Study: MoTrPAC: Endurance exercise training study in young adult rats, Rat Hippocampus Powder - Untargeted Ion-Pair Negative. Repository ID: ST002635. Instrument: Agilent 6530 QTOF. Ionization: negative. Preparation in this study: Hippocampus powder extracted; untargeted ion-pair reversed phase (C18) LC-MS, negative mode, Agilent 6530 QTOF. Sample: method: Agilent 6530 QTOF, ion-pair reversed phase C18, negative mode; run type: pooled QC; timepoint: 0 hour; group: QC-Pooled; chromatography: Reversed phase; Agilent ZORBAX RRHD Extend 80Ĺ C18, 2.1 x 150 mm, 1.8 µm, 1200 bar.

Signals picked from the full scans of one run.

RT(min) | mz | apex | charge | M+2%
7.99 | 1034.060 | 6.0e3 | 1 | -
7.99 | 817.000 | 5.0e3 | 1 | -
7.99 | 1049.071 | 4.6e3 | 1 | 23
7.99 | 1065.045 | 3.6e3 | - | -
7.99 | 1071.052 | 3.1e3 | 1 | -
7.99 | 1078.022 | 2.5e3 | 1 | -
7.99 | 1087.022 | 2.0e3 | - | -
7.99 | 810.984 | 1.9e3 | - | -
7.99 | 738.999 | 1.4e3 | - | -
8.00 | 607.027 | 5.2e3 | - | -
8.00 | 717.019 | 5.1e3 | 1 | -
8.00 | 410.007 | 2.2e3 | - | -
8.00 | 376.093 | 1.5e3 | - | -
8.00 | 1083.058 | 1.4e3 | - | -
8.02 | 1043.059 | 5.3e3 | 1 | -
8.02 | 622.037 | 4.9e3 | - | -
8.02 | 431.987 | 3.8e3 | - | -
8.02 | 1065.573 | 3.4e3 | - | -
8.02 | 1084.570 | 3.2e3 | 2 | -
8.02 | 444.984 | 2.9e3 | - | -
8.02 | 983.926 | 2.7e3 | - | -
8.02 | 1076.566 | 2.3e3 | 2 | -
8.02 | 1124.013 | 2.1e3 | - | -
8.02 | 1126.036 | 2.0e3 | - | -
8.02 | 749.041 | 2.0e3 | - | -
8.02 | 833.009 | 1.9e3 | - | -
8.02 | 739.126 | 1.8e3 | - | -
8.02 | 724.114 | 1.7e3 | - | -
8.02 | 592.028 | 1.5e3 | - | -
8.02 | 577.018 | 1.3e3 | - | -
8.02 | 913.547 | 1.2e3 | - | -
8.04 | 1073.583 | 4.8e3 | - | -
8.04 | 910.059 | 3.9e3 | 2 | -
8.04 | 446.934 | 3.3e3 | - | -
8.04 | 763.008 | 2.8e3 | - | -
8.04 | 899.067 | 2.5e3 | - | -
8.04 | 902.553 | 2.5e3 | - | -
8.04 | 917.563 | 2.4e3 | 2 | -
8.04 | 468.979 | 1.5e3 | - | -
8.04 | 481.975 | 1.5e3 | - | -
8.04 | 845.008 | 1.4e3 | - | -
8.09 | 769.073 | 4.5e3 | - | -
8.09 | 1134.131 | 3.0e3 | - | -
8.09 | 460.023 | 2.0e3 | - | -
8.09 | 469.014 | 1.6e3 | - | -
8.09 | 446.965 | 1.5e3 | - | -
8.09 | 848.036 | 1.5e3 | - | -
8.09 | 482.008 | 1.4e3 | - | -
8.09 | 776.044 | 1.4e3 | - | -
8.09 | 1076.163 | 1.3e3 | - | -
8.10 | 817.057 | 4.7e3 | 1 | -
8.10 | 466.036 | 2.5e3 | - | -
8.10 | 1139.100 | 2.4e3 | 1 | -
8.10 | 867.050 | 1.9e3 | 1 | -
8.10 | 1148.103 | 1.5e3 | - | -
8.14 | 708.069 | 1.5e3 | - | -
8.15 | 217.003 | 2.1e3 | - | -
8.15 | 581.108 | 1.3e3 | 1 | -
8.19 | 218.049 | 2.7e3 | - | -
8.19 | 463.010 | 1.9e3 | - | -
8.19 | 59.015 | 1.5e3 | - | -
8.19 | 422.999 | 1.3e3 | - | -
8.22 | 576.187 | 1.2e3 | - | -
8.25 | 554.204 | 5.8e3 | 1 | 14
8.27 | 462.155 | 1.4e3 | - | -
8.32 | 356.103 | 3.5e3 | 1 | -
8.32 | 249.007 | 1.4e3 | - | -
8.32 | 116.929 | 1.3e3 | - | -
8.34 | 134.048 | 4.2e3 | - | -
8.34 | 296.083 | 2.6e3 | - | -
8.34 | 130.945 | 2.2e3 | - | -
8.34 | 359.078 | 1.4e3 | - | -
8.39 | 643.248 | 1.5e3 | 1 | -
8.40 | 263.023 | 1.7e3 | - | -
8.40 | 381.009 | 1.4e3 | - | -
8.47 | 688.083 | 1.8e3 | - | -
8.49 | 1169.123 | 4.7e3 | 1 | -
8.49 | 1086.150 | 4.2e3 | - | -
8.49 | 670.094 | 3.2e3 | - | -
8.49 | 1084.647 | 2.4e3 | - | -
8.49 | 1080.138 | 2.1e3 | - | -
8.49 | 1035.145 | 1.4e3 | - | -
8.50 | 1077.183 | 5.0e3 | - | -
8.50 | 429.062 | 4.8e3 | - | -
8.50 | 1096.102 | 3.6e3 | 1 | -
8.50 | 666.101 | 3.3e3 | 1 | -
8.50 | 319.038 | 3.2e3 | - | -
8.50 | 793.048 | 2.8e3 | - | -
8.50 | 889.133 | 2.7e3 | - | -
8.50 | 63.455 | 2.7e3 | - | -
8.50 | 518.062 | 2.1e3 | - | -
8.50 | 1071.153 | 1.8e3 | - | -
8.50 | 749.039 | 1.6e3 | 1 | -
8.50 | 1099.157 | 1.5e3 | - | -
8.50 | 64.747 | 1.4e3 | - | -
8.52 | 361.075 | 5.1e3 | - | -
8.52 | 59.882 | 3.4e3 | - | -
8.52 | 60.038 | 2.9e3 | - | -
8.52 | 61.116 | 2.8e3 | - | -
8.52 | 61.618 | 2.7e3 | - | -
